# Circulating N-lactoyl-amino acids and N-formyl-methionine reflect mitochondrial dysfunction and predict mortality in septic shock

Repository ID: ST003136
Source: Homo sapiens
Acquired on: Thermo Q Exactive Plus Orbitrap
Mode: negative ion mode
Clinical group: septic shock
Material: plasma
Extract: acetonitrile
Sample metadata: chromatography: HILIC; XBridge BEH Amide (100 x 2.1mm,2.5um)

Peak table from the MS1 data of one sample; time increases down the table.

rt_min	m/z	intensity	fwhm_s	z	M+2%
2.09	180.038	6.5e4	10	-	-
2.09	167.071	5.8e4	17	-	-
2.09	181.087	5.5e4	10	-	-
2.09	234.976	5.3e4	9	-	-
2.11	353.179	9.0e5	30	-	-
2.11	127.040	5.0e5	19	-	-
2.11	115.004	4.2e5	12	-	-
2.11	151.040	4.0e5	22	1	-
2.11	299.060	3.3e5	16	-	-
2.11	433.118	2.9e5	15	-	-
2.11	433.112	2.6e5	15	-	-
2.11	382.965	1.6e5	10	-	-
2.11	317.099	1.6e5	13	-	-
2.11	339.002	1.3e5	10	-	-
2.11	93.035	1.3e5	22	-	-
2.11	389.270	1.3e5	28	-	-
2.11	175.051	9.7e4	26	-	-
2.11	173.036	9.5e4	23	-	-
2.11	336.120	7.7e4	20	-	-
2.11	223.170	7.4e4	9	-	-
2.11	96.706	7.2e4	17	-	-
2.11	167.851	7.0e4	7	-	-
2.11	287.086	6.2e4	24	-	-
2.11	94.030	5.7e4	19	-	-
2.13	207.066	2.6e5	12	-	-
2.13	75.009	2.1e5	5	-	-
2.13	337.004	1.5e5	8	-	-
2.13	113.012	1.4e5	20	-	-
2.13	818.211	1.1e5	17	-	-
2.13	147.066	9.8e4	17	-	-
2.13	177.123	9.1e4	21	-	-
2.13	112.019	8.7e4	7	-	-
2.13	299.215	6.9e4	6	-	-
2.13	717.194	6.2e4	13	-	-
2.15	140.919	5.1e5	13	-	-
2.15	113.019	3.8e5	9	-	-
2.15	516.116	3.3e5	14	-	-
2.15	299.069	1.8e5	17	-	-
2.15	438.093	1.4e5	16	-	-
2.15	392.289	8.5e4	24	-	-
2.15	566.346	7.5e4	25	-	-
2.15	257.078	7.3e4	14	-	-
2.15	108.274	7.2e4	14	-	-
2.15	122.976	7.1e4	19	-	-
2.15	162.023	7.1e4	19	-	-
2.15	114.038	5.5e4	22	-	-
2.15	137.024	5.4e4	6	-	-
2.15	308.085	5.2e4	20	-	-
2.17	596.083	6.9e5	10	1	102
2.17	353.190	4.3e5	31	1	-
2.17	519.224	1.2e5	22	-	-
2.17	157.045	1.1e5	20	-	-
2.17	257.062	1.1e5	12	-	-
2.17	576.249	9.4e4	14	-	-
2.17	668.216	9.1e4	7	-	-
2.17	169.850	9.0e4	14	-	-
2.17	136.040	8.6e4	14	-	-
2.17	312.823	8.3e4	28	-	-
2.17	490.177	8.3e4	29	-	-
2.17	302.053	8.2e4	19	-	-
2.17	181.842	6.2e4	8	-	-
2.19	107.050	8.6e5	5	-	-
2.19	131.071	3.2e5	6	-	-
2.19	435.054	2.3e5	13	-	-
2.19	564.350	1.8e5	28	-	-
2.19	232.975	1.7e5	10	-	-
2.19	136.077	1.4e5	13	-	-
2.19	224.763	1.1e5	19	-	-
2.19	525.282	1.1e5	26	-	-
2.19	574.252	1.0e5	10	-	-
2.19	195.066	8.3e4	31	-	-
2.19	132.020	6.9e4	33	-	-
2.19	557.355	6.3e4	15	-	-
2.19	432.788	6.1e4	13	-	-
2.19	434.784	5.7e4	13	-	-
2.19	262.070	5.2e4	10	-	-
2.21	115.040	7.5e5	7	-	-
2.21	669.209	6.4e5	13	1	-
2.21	72.993	2.6e5	12	-	-
2.21	230.977	1.7e5	9	-	-
2.21	353.254	9.4e4	10	-	-
2.21	197.057	8.6e4	10	-	-
2.21	886.319	8.4e4	10	-	-
2.21	140.986	8.1e4	16	-	-
2.21	108.773	7.8e4	12	-	-
2.21	268.639	6.6e4	8	-	-
2.21	157.062	6.5e4	17	-	-
2.21	187.007	5.4e4	15	-	-
2.23	437.091	1.1e6	16	-	-
2.23	180.842	5.0e5	15	-	-
2.23	353.132	4.5e5	30	-	-
2.23	71.014	2.1e5	24	-	-
2.23	255.621	1.7e5	13	-	-
2.23	100.004	1.6e5	17	-	-
2.23	336.160	8.8e4	14	-	-
2.23	176.002	7.6e4	12	-	-
2.23	455.069	6.6e4	9	-	-
2.23	581.331	6.0e4	9	-	-
2.23	356.806	5.9e4	30	-	-
2.25	121.029	1.1e6	12	1	-
2.25	563.347	5.8e5	27	-	-
2.25	449.255	5.3e5	29	-	-
2.25	454.172	3.0e5	17	-	-
2.25	510.253	2.8e5	17	1	-
2.25	91.056	2.1e5	15	-	-
2.25	505.220	1.9e5	10	-	-
2.25	117.019	1.7e5	9	-	-
2.25	256.122	1.1e5	10	-	-
2.25	506.324	9.9e4	16	-	-
2.25	436.167	9.8e4	29	-	-
2.25	179.844	9.3e4	14	-	-
2.25	318.109	9.3e4	23	-	-
2.25	896.492	7.8e4	15	-	-
2.25	335.151	7.7e4	9	-	-
2.25	88.543	6.9e4	27	-	-
2.25	311.223	5.0e4	10	-	-
2.25	218.046	4.9e4	16	-	-
2.26	78.595	6.4e5	7	-	-
2.26	565.363	1.7e5	29	-	-
2.26	553.334	1.4e5	22	-	-
2.26	113.036	1.2e5	14	-	-
2.26	584.385	7.8e4	24	-	-
2.26	174.043	6.4e4	16	-	-
2.26	102.038	5.9e4	22	-	-
2.28	88.292	4.1e5	31	-	-
2.28	848.493	3.1e5	21	1	-
2.28	111.020	3.0e5	12	-	-
2.28	538.335	2.9e5	19	-	-
2.28	872.493	2.2e5	12	1	-
2.28	874.509	2.0e5	8	1	-
2.28	167.083	2.0e5	17	-	-
2.28	562.334	1.7e5	21	-	-
2.28	82.017	1.7e5	17	-	-
2.28	576.330	1.2e5	15	-	-
2.28	105.038	8.8e4	17	-	-
2.28	194.057	8.4e4	13	-	-
2.28	267.091	8.4e4	63	-	-
2.28	568.363	8.3e4	20	-	-
2.28	80.371	5.0e4	17	-	-
2.30	438.177	4.8e5	34	1	-
2.30	435.163	2.8e5	31	-	-
2.30	351.145	2.3e5	27	1	-
2.30	352.934	2.0e5	9	-	-
2.30	96.021	1.6e5	20	-	-
2.30	139.051	1.3e5	14	-	-
2.30	415.144	1.3e5	31	-	-
2.30	106.044	1.2e5	15	-	-
2.30	558.234	1.2e5	15	-	-
2.30	85.030	1.1e5	16	-	-
2.30	890.502	9.5e4	8	-	-
2.30	408.086	7.2e4	17	-	-
2.30	223.134	6.6e4	23	-	-
2.30	566.384	6.5e4	19	-	-
2.30	451.138	6.4e4	6	-	-
2.30	716.318	5.9e4	8	-	-
2.30	215.015	5.6e4	14	-	-
2.30	78.818	5.3e4	10	-	-
2.32	75.009	2.2e5	14	-	-
2.32	353.236	1.4e5	9	-	-
2.32	504.309	9.7e4	25	-	-
2.32	242.985	7.2e4	51	-	-
2.32	593.248	4.5e4	7	-	-
2.34	579.350	9.0e5	26	-	-
2.34	453.086	1.7e5	12	-	-
2.34	78.594	1.5e5	35	-	-
2.34	113.061	1.2e5	22	-	-
2.34	259.130	1.1e5	12	-	-
2.34	570.194	9.7e4	16	-	-
2.34	198.114	9.5e4	22	-	-
2.34	535.316	8.2e4	24	-	-
2.34	540.367	6.2e4	21	-	-
2.34	731.310	5.5e4	7	-	-
2.34	194.997	5.4e4	6	-	-
2.34	564.331	5.2e4	7	-	-
2.34	137.036	4.4e4	12	-	-
2.36	537.331	1.1e6	24	-	-
2.36	85.005	6.8e5	13	-	-
2.36	124.040	5.0e5	19	-	-
2.36	480.310	3.6e5	28	-	-
2.36	524.279	3.3e5	23	-	-
2.36	175.059	2.0e5	18	-	-
2.36	390.141	2.0e5	15	-	-
2.36	540.331	1.4e5	24	-	-
2.36	888.488	1.2e5	12	1	-
2.36	457.172	1.1e5	19	-	-
2.36	437.143	1.1e5	16	-	-
2.36	526.315	1.1e5	23	-	-
2.36	485.239	1.0e5	9	-	-
2.36	265.075	9.6e4	27	-	-
2.36	745.305	8.9e4	12	-	-
2.36	526.294	8.8e4	15	-	-
2.36	80.483	8.7e4	7	-	-
2.36	221.067	6.4e4	14	-	-
2.36	133.076	6.3e4	11	-	-
2.36	239.060	5.6e4	14	-	-
2.36	90.258	4.6e4	8	-	-
2.36	375.143	4.0e4	6	-	-
2.38	83.025	6.8e5	23	-	-
2.38	89.025	4.5e5	22	-	-
2.38	552.331	4.1e5	24	-	-
2.38	199.109	4.1e5	12	-	-
2.38	239.079	2.6e5	13	-	-
2.38	556.326	2.2e5	13	1	-
2.38	80.372	2.0e5	13	-	-
2.38	135.045	1.5e5	20	-	-
2.38	241.075	1.0e5	9	-	-
2.38	125.047	6.8e4	10	-	-
2.38	228.160	5.5e4	12	-	-
2.38	120.057	5.1e4	8	-	-
2.38	111.009	4.1e4	7	-	-
2.40	500.279	8.2e5	24	1	-
2.40	248.112	4.0e5	19	1	-
2.40	143.046	3.5e5	12	-	-
2.40	864.488	3.1e5	9	1	-
2.40	171.139	2.3e5	25	-	-
2.40	721.308	2.2e5	14	1	-
2.40	467.155	1.0e5	28	-	-
2.40	80.484	8.0e4	6	-	-
2.40	106.041	7.3e4	44	-	-
2.40	224.060	5.8e4	9	-	-
2.40	176.035	5.5e4	9	-	-
2.42	85.005	7.5e5	4	-	-
2.42	478.294	5.5e5	24	1	-
2.42	129.019	3.2e5	18	-	-
2.42	181.054	1.4e5	9	-	-
2.42	82.149	1.0e5	7	-	-
2.42	197.068	8.9e4	7	-	-
2.42	160.040	5.0e4	7	-	-
2.44	89.025	4.8e5	6	-	-
2.44	75.009	1.9e5	5	-	-
2.44	110.036	9.8e4	11	-	-
2.46	470.083	6.2e4	7	-	-
2.48	432.151	5.0e5	8	1	-
2.48	82.261	6.4e4	7	-	-
2.50	476.278	7.2e5	23	1	-
2.50	194.046	2.2e5	12	-	-
2.50	96.970	1.9e5	5	-	-
2.50	225.095	1.3e5	26	-	-
2.50	141.019	8.5e4	21	-	-
2.50	136.892	7.3e4	8	-	-
2.50	148.077	5.5e4	13	-	-
2.52	145.051	4.6e5	11	-	-
2.52	169.123	3.4e5	21	-	-
2.52	85.066	1.4e5	18	-	-
2.52	369.387	1.2e5	15	-	-
2.52	145.014	8.1e4	7	-	-
2.52	184.000	8.0e4	7	-	-
2.52	158.061	5.8e4	15	-	-
2.54	113.024	8.9e5	22	1	-
2.54	83.025	8.7e5	18	-	-
2.54	351.091	7.7e5	9	1	-
2.54	175.098	5.3e5	8	-	-
2.54	452.279	4.4e5	18	-	-
2.54	256.629	4.2e5	7	2	-
2.54	510.253	3.6e5	9	1	-
2.54	129.056	3.5e5	18	-	-
2.54	192.067	3.4e5	19	-	-
2.54	288.610	2.9e5	7	-	-
2.54	335.114	2.7e5	14	-	-
2.54	657.332	2.3e5	11	-	-
2.54	72.993	1.8e5	6	-	-
2.54	472.693	1.7e5	6	-	-
2.54	157.051	1.5e5	13	-	-
2.54	227.068	1.5e5	11	-	-
2.54	319.191	1.4e5	11	-	-
2.54	392.141	1.3e5	20	-	-
2.54	341.124	1.2e5	13	-	-
2.54	343.140	1.2e5	15	-	-
2.54	201.113	1.1e5	13	-	-
2.54	190.051	1.0e5	12	-	-
2.54	623.355	1.0e5	13	-	-
2.54	179.035	9.6e4	13	-	-
2.54	97.265	8.2e4	6	-	-
2.54	584.155	8.1e4	14	-	-
2.54	319.119	7.7e4	18	-	-
2.54	483.297	6.9e4	7	-	-
2.54	90.010	6.4e4	48	-	-
2.56	389.091	9.1e5	12	-	-
2.56	75.009	5.0e5	14	-	-
2.56	319.140	4.8e5	9	-	-
2.56	172.958	4.2e5	12	-	-
2.56	213.086	4.1e5	7	2	-
2.56	209.046	3.8e5	9	-	-
2.56	295.112	3.0e5	11	-	-
2.56	369.194	2.9e5	17	-	-
2.56	207.103	2.8e5	12	-	-
2.56	358.088	2.6e5	8	-	-
2.56	226.055	2.5e5	11	-	-
2.56	282.636	1.9e5	7	2	-
2.56	179.071	1.9e5	11	-	-
2.56	344.156	1.6e5	12	2	-
2.56	197.082	1.5e5	12	-	-
2.56	365.125	1.5e5	12	-	-
2.56	372.175	1.4e5	8	-	-
2.56	283.191	1.3e5	14	-	-
2.56	199.098	1.3e5	13	-	-
2.56	427.181	1.3e5	7	-	-
2.56	473.140	1.2e5	8	-	-
2.56	143.083	1.1e5	9	-	-
2.56	143.071	1.1e5	25	-	-
2.56	653.390	1.0e5	12	-	-
2.56	597.230	9.9e4	7	-	-
2.56	96.960	9.7e4	13	-	-
2.56	195.115	9.2e4	13	-	-
2.56	341.170	8.7e4	6	-	-
2.56	427.198	8.4e4	6	-	-
2.56	680.248	8.3e4	13	-	-
2.56	173.118	8.1e4	11	-	-
2.56	227.129	7.6e4	7	-	-
2.56	465.322	7.2e4	7	-	-
2.56	181.018	6.6e4	15	-	-
2.56	173.046	5.7e4	20	-	-
2.58	289.617	6.8e5	8	2	-
2.58	214.094	5.7e5	9	2	-
2.58	89.025	5.4e5	13	-	-
2.58	206.082	5.3e5	11	-	-
2.58	348.102	5.2e5	9	1	-
2.58	536.169	5.1e5	11	1	-
2.58	103.015	4.9e5	8	-	-
2.58	119.017	4.7e5	22	-	-
2.58	236.093	4.3e5	11	1	-
2.58	312.128	3.6e5	25	1	-
2.58	207.060	3.5e5	11	-	-
2.58	310.112	3.4e5	11	-	-
2.58	336.159	3.1e5	9	2	-
2.58	297.614	3.1e5	7	2	-
2.58	232.029	3.0e5	11	-	-
2.58	374.082	2.9e5	11	-	-
2.58	777.274	2.7e5	18	1	-
2.58	429.196	2.5e5	11	-	-
2.58	325.085	2.4e5	8	-	-
2.58	82.149	2.2e5	17	-	-
2.58	247.072	2.2e5	7	-	-
2.58	355.073	2.1e5	12	-	-
2.58	247.544	2.1e5	7	-	-
2.58	314.097	2.0e5	9	-	-
2.58	97.030	1.9e5	11	-	-
2.58	76.970	1.7e5	12	-	-
2.58	265.108	1.6e5	9	-	-
2.58	368.190	1.5e5	6	-	-
2.58	304.113	1.5e5	9	-	-
2.58	191.108	1.4e5	25	-	-
2.58	264.106	1.3e5	11	-	-
2.58	499.292	1.3e5	12	-	-
2.58	158.950	1.2e5	9	-	-
2.58	401.145	1.2e5	8	-	-
2.58	118.051	1.2e5	7	-	-
2.58	159.030	1.2e5	13	-	-
2.58	520.151	1.2e5	8	-	-
2.58	268.112	1.1e5	12	-	-
2.58	507.191	1.0e5	7	-	-
2.58	253.615	9.8e4	14	-	-
2.58	141.056	9.3e4	17	-	-
2.58	171.066	9.2e4	14	-	-
2.58	176.984	9.1e4	8	-	-
2.58	127.999	9.0e4	12	-	-
2.58	516.318	8.5e4	15	-	-
2.58	274.112	8.3e4	7	-	-
2.58	582.328	8.0e4	15	-	-
2.58	97.376	6.3e4	8	-	-
2.58	158.939	5.2e4	20	-	-
2.60	524.233	7.3e5	12	1	-
2.60	391.137	6.1e5	20	-	-
2.60	139.007	5.5e5	14	-	-
2.60	92.291	5.3e5	14	-	-
2.60	446.292	4.3e5	11	1	-
2.60	381.119	4.2e5	11	1	-
2.60	469.172	4.1e5	9	1	-
2.60	511.218	4.0e5	13	1	-
2.60	270.618	3.9e5	11	2	-
2.60	175.025	3.3e5	14	-	-
2.60	369.398	3.3e5	12	-	-
2.60	584.114	2.5e5	8	-	-
2.60	131.035	2.3e5	20	-	-
2.60	449.113	2.3e5	13	-	-
2.60	517.134	2.3e5	11	-	-
2.60	493.281	2.3e5	20	-	-
2.60	317.124	2.1e5	9	-	-
2.60	287.086	2.0e5	12	2	-
2.60	120.012	2.0e5	19	-	-
2.60	88.004	1.8e5	12	-	-
2.60	189.113	1.7e5	9	-	-
2.60	117.929	1.7e5	12	-	-
2.60	285.207	1.6e5	13	-	-
2.60	181.051	1.6e5	12	-	-
2.60	326.107	1.6e5	13	-	-
2.60	200.060	1.5e5	8	-	-
2.60	202.109	1.5e5	8	-	-
2.60	97.265	1.4e5	6	-	-
2.60	238.078	1.4e5	12	-	-
2.60	510.106	1.3e5	8	-	-
2.60	429.213	1.3e5	11	-	-
2.60	172.098	1.3e5	11	-	-
2.60	331.176	1.3e5	7	-	-
2.60	756.263	1.2e5	13	1	-
2.60	189.077	1.2e5	11	-	-
2.60	308.096	1.2e5	13	-	-
2.60	462.287	1.2e5	9	-	-
2.60	167.035	1.1e5	15	-	-
2.60	159.066	1.1e5	14	-	-
